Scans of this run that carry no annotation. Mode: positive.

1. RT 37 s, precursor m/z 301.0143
107.0609; 13
108.0681; 23
185.0809; 55
186.0888; 100
187.0926; 9
204.0320; 18
206.0291; 7
219.0421; 10
221.0579; 66
223.0538; 20

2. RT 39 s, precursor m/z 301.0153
107.0613; 12
108.0682; 23
159.0771; 7
185.0821; 48
186.0893; 100
187.0910; 13
204.0303; 12
219.0414; 7
221.0588; 62
223.0555; 17

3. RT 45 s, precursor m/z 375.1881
98.9563; 16
104.0079; 15
116.0228; 15
123.0392; 24
132.0793; 17
184.0836; 23
198.0860; 25
200.1082; 17
230.1136; 15
375.1895; 100

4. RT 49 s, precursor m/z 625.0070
221.0580; 9
243.0392; 8
393.9697; 8
455.9862; 9
475.9938; 8
540.0032; 22
541.0044; 7
558.0181; 8
622.0280; 100
623.0278; 37

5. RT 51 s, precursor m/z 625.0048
221.0567; 8
243.0383; 8
393.9714; 8
455.9866; 6
477.9864; 6
540.0018; 19
541.0114; 7
558.0099; 7
622.0290; 100
623.0269; 36

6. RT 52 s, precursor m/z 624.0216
351.9621; 3
373.9651; 3
393.9676; 5
413.9742; 3
455.9831; 4
475.9913; 5
477.9881; 8
540.0049; 17
558.0204; 4
622.0284; 100

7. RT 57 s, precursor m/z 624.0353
331.9516; 4
393.9709; 4
413.9771; 8
455.9861; 6
475.9935; 5
477.9918; 11
540.0056; 17
558.0173; 7
622.0279; 100
624.0351; 4

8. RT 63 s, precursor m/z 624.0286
393.9665; 4
413.9759; 4
455.9850; 4
475.9948; 5
477.9946; 6
540.0063; 17
541.0059; 3
558.0172; 5
622.0282; 100
624.0331; 5

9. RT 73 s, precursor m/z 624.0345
331.9568; 3
351.9629; 3
393.9647; 4
413.9724; 3
455.9849; 5
477.9858; 6
540.0060; 13
558.0163; 6
622.0289; 100
624.0347; 3

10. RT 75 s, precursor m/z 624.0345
331.9554; 4
393.9684; 4
413.9737; 4
415.9717; 3
455.9883; 4
477.9875; 6
540.0045; 15
558.0189; 6
622.0300; 100
624.0311; 4

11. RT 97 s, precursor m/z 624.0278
331.9487; 4
393.9679; 5
455.9901; 5
475.9933; 4
477.9863; 6
540.0066; 12
541.0085; 4
558.0190; 5
622.0281; 100
624.0334; 4

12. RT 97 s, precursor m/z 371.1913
154.0865; 11
168.0463; 12
188.0857; 12
225.1523; 12
226.1615; 20
227.0293; 12
231.1238; 12
249.1275; 11
285.1677; 18
371.1901; 100

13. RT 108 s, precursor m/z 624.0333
393.9677; 3
415.9775; 4
455.9863; 4
475.9925; 3
477.9903; 5
540.0063; 14
541.0143; 2
558.0176; 7
622.0297; 100
622.1707; 3

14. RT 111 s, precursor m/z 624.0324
331.9538; 4
351.9592; 3
455.9883; 3
475.9941; 5
477.9911; 6
540.0060; 14
541.0068; 3
558.0183; 6
622.0294; 100
624.0238; 4

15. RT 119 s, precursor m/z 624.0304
351.9603; 3
353.9501; 3
393.9643; 3
415.9711; 3
455.9833; 5
475.9886; 4
477.9856; 6
540.0065; 15
558.0181; 7
622.0302; 100

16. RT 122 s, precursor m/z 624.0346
393.9681; 4
413.9772; 4
415.9699; 5
455.9834; 4
475.9906; 8
477.9897; 6
540.0041; 17
558.0209; 5
622.0300; 100
624.0323; 3

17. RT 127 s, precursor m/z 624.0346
331.9532; 4
393.9675; 3
455.9886; 4
475.9956; 4
477.9893; 7
540.0076; 11
558.0190; 3
622.0286; 100
622.1293; 4
624.0292; 4

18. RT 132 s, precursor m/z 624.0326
393.9758; 5
413.9786; 5
415.9760; 4
455.9894; 4
477.9884; 6
540.0052; 17
541.0073; 3
558.0165; 6
622.0297; 100
624.0327; 4

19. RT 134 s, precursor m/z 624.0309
393.9686; 4
413.9715; 3
455.9844; 4
475.9931; 3
477.9852; 6
540.0039; 14
541.0050; 3
558.0136; 5
622.0302; 100
624.0265; 3

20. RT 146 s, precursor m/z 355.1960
133.0648; 15
136.0839; 14
175.0806; 15
201.0400; 14
208.1106; 15
213.9549; 14
219.0380; 21
307.1512; 14
322.0781; 16
355.1988; 100

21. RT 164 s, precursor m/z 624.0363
289.9440; 3
393.9715; 3
455.9851; 3
475.9897; 3
477.9902; 7
540.0059; 18
541.0085; 3
558.0225; 4
622.0305; 100
624.0294; 5

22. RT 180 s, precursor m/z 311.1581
112.0426; 21
149.0261; 17
151.0323; 16
193.0976; 32
194.1149; 19
209.1305; 17
211.1066; 26
293.1443; 20
309.1819; 33
311.1594; 100

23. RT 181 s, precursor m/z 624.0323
290.9278; 3
331.9552; 4
351.9629; 3
415.9717; 3
455.9818; 3
475.9890; 6
477.9888; 5
540.0038; 12
558.0114; 5
622.0297; 100

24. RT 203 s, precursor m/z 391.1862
101.0554; 26
120.0802; 28
136.0770; 24
143.1189; 27
233.0913; 36
273.1206; 44
274.1353; 38
291.1341; 34
327.1646; 24
391.1869; 100

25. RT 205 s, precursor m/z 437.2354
136.0810; 16
157.9822; 12
176.1012; 15
191.0826; 17
228.0657; 13
250.0908; 15
282.1418; 12
286.1442; 19
320.1087; 17
437.2349; 100

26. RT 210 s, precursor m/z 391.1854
173.0668; 10
191.0785; 16
245.1262; 10
246.1318; 9
273.1227; 27
274.1257; 9
291.1320; 46
292.1396; 7
293.1558; 7
391.1853; 100

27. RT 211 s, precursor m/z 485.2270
180.0997; 51
294.1480; 23
305.1814; 22
316.1923; 23
317.1805; 27
350.1986; 23
363.2057; 24
408.2061; 34
423.2288; 100
424.2311; 24

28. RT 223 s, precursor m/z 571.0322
92.0505; 3
108.0450; 14
156.0110; 100
157.0136; 6
158.0057; 7
285.0201; 63
286.0216; 10
287.0173; 30
288.0179; 3

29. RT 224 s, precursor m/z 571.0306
108.0442; 10
130.0157; 4
156.0108; 100
157.0123; 11
158.0112; 5
213.1502; 4
285.0184; 67
286.0237; 11
287.0178; 35
288.0196; 6

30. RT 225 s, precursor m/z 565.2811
112.0896; 7
130.0488; 8
136.0716; 9
156.0100; 10
189.0686; 7
204.0789; 7
209.0871; 8
285.0294; 9
562.1964; 7
565.2824; 100

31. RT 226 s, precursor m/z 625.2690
248.9799; 5
393.9704; 9
455.9845; 5
475.9878; 11
477.9895; 12
540.0034; 17
558.0135; 9
622.0284; 100
623.0294; 46
625.2662; 9

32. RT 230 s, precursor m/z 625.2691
331.9569; 6
393.9716; 11
415.9774; 6
455.9882; 6
540.0071; 21
558.0159; 10
622.0298; 100
623.0344; 44
623.1186; 6
625.2625; 9

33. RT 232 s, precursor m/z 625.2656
291.9416; 7
393.9760; 6
477.9917; 9
540.0062; 16
541.0035; 7
558.0212; 7
622.0302; 100
622.1087; 8
623.0330; 42
625.2722; 9

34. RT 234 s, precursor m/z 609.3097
157.0815; 5
184.0726; 5
215.1458; 5
237.1254; 6
312.1516; 5
375.1184; 6
401.1270; 6
498.2655; 5
535.1982; 5
609.3065; 100

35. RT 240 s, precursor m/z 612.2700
157.0976; 21
167.0779; 39
201.1185; 33
202.1136; 21
292.0964; 100
293.0970; 39
333.1550; 21
354.1601; 21
387.2219; 61
477.6812; 22

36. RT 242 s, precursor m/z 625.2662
331.9556; 7
413.9713; 8
415.9746; 6
455.9904; 7
475.9958; 8
477.9881; 6
540.0048; 14
558.0163; 7
622.0282; 100
623.0322; 33

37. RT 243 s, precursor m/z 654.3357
136.0761; 48
177.0456; 19
194.1197; 20
220.1191; 23
255.1381; 20
308.1205; 21
336.1288; 22
409.2072; 19
502.2537; 21
654.3403; 100

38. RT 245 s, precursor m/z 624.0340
351.9622; 3
393.9734; 5
413.9752; 6
455.9913; 3
475.9922; 3
477.9872; 6
540.0054; 14
558.0182; 5
622.0288; 100
624.0269; 4

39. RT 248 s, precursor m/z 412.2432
122.0623; 9
145.0970; 10
146.0876; 10
157.1281; 11
180.1010; 17
194.1003; 9
213.1591; 9
259.1554; 11
295.1712; 18
412.2423; 100

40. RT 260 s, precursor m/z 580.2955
132.0784; 11
150.0552; 7
180.1004; 35
181.1049; 8
201.1247; 6
223.1463; 7
274.1036; 8
276.1176; 100
277.1191; 12
392.1230; 6

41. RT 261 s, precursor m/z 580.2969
138.0636; 21
180.1034; 30
196.1188; 12
274.1334; 13
276.1179; 100
277.1252; 43
302.1575; 15
367.1954; 14
471.4768; 14
580.2941; 17

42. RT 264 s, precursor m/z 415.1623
110.0719; 14
110.0969; 12
159.0890; 12
180.1020; 16
209.0493; 26
227.0556; 43
228.0563; 14
245.0685; 100
263.0792; 36
264.0746; 14

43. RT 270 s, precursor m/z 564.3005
180.1006; 21
182.0921; 40
212.1028; 32
224.1001; 22
242.1139; 29
254.1114; 58
272.1230; 100
273.1287; 19
474.2706; 30
564.2997; 25

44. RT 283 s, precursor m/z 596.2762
180.1013; 15
200.0476; 5
256.0764; 3
258.1075; 5
274.0863; 3
290.1302; 4
292.0954; 100
293.0995; 9
294.0913; 11
333.1597; 3

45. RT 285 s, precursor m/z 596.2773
180.1011; 15
200.0434; 4
256.0783; 7
274.0825; 10
290.1373; 4
292.0954; 100
293.1011; 18
294.0935; 9
345.1774; 4
472.2525; 5

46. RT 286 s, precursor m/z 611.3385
180.1004; 46
288.0974; 24
343.1636; 36
344.1698; 42
345.1804; 100
470.2699; 52
486.2572; 63
609.3050; 28
609.3312; 27
611.3346; 87

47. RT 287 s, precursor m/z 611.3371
135.0465; 24
229.0765; 25
343.1639; 68
344.1677; 66
345.1773; 61
346.1833; 21
470.2652; 27
486.2562; 64
609.3365; 37
611.3455; 100

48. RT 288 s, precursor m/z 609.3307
166.0833; 39
276.1293; 36
306.1057; 41
343.1563; 42
344.1687; 33
345.1748; 91
346.1867; 43
470.2704; 100
471.2565; 42
486.2633; 37

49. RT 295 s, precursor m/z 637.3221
342.0781; 6
343.1633; 25
344.1716; 100
345.1731; 25
469.2578; 15
469.3426; 6
510.2074; 9
512.2335; 12
513.2463; 7
637.3242; 27

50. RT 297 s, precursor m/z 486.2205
108.0483; 44
138.0907; 53
168.0636; 46
182.0816; 27
196.1053; 28
207.0904; 27
343.1787; 29
345.1405; 77
349.1388; 64
361.1881; 100

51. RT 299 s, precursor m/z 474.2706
136.0855; 44
137.0591; 13
170.0908; 15
176.0792; 13
180.1044; 18
182.0907; 100
183.0920; 17
186.1011; 13
346.1287; 26
394.2877; 11

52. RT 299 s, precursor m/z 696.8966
116.0702; 67
155.0727; 67
180.1022; 100
205.1053; 70
247.1132; 86
287.1491; 86
306.2014; 65
416.1592; 72
481.2490; 77
669.3497; 73

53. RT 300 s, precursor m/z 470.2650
124.0745; 5
166.0862; 23
180.1002; 11
285.1584; 10
303.1763; 8
344.1719; 7
345.1804; 100
346.1278; 6
346.1873; 31
470.2654; 48

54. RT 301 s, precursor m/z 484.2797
180.1016; 20
182.0851; 10
272.1595; 8
299.1767; 8
313.1503; 9
358.1959; 14
359.1956; 100
360.2003; 42
361.1891; 15
484.2794; 44

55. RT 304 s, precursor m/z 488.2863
110.0720; 6
111.0732; 5
178.0968; 31
179.0974; 7
180.0998; 7
184.1074; 17
196.1078; 100
197.1083; 11
345.1405; 6
488.2855; 21

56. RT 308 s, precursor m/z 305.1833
84.0068; 20
107.0731; 18
121.0896; 19
134.0597; 26
134.0965; 27
138.0908; 34
146.9950; 18
180.1008; 100
189.0248; 27
227.8628; 19

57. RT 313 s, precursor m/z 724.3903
141.0529; 24
177.9911; 18
180.1005; 33
473.2221; 22
474.2200; 48
599.3040; 77
599.3842; 24
600.3230; 51
688.3187; 27
724.3911; 100

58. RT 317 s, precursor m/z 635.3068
180.1033; 8
303.1791; 9
343.1269; 28
344.1306; 13
492.2098; 11
494.1874; 6
510.2243; 100
511.2258; 42
512.2227; 9
588.2492; 6

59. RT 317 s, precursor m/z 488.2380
120.0829; 13
126.0922; 15
138.0519; 15
166.0465; 17
180.1006; 25
285.1219; 14
345.1442; 100
346.1433; 26
347.1461; 24
470.2224; 15

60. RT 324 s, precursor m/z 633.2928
180.0993; 20
345.1789; 28
383.1227; 29
401.1378; 96
470.2654; 29
508.2126; 100
509.2089; 33
526.2083; 24
595.3408; 29
633.2966; 68

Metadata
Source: Homo sapiens
MS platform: maXis
Study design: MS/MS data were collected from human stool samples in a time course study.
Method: maXis instrument, MS/MS
Material: stool
Dataset: Human Stool Study from Human Stool
Tags: Human, Time Course, Stool
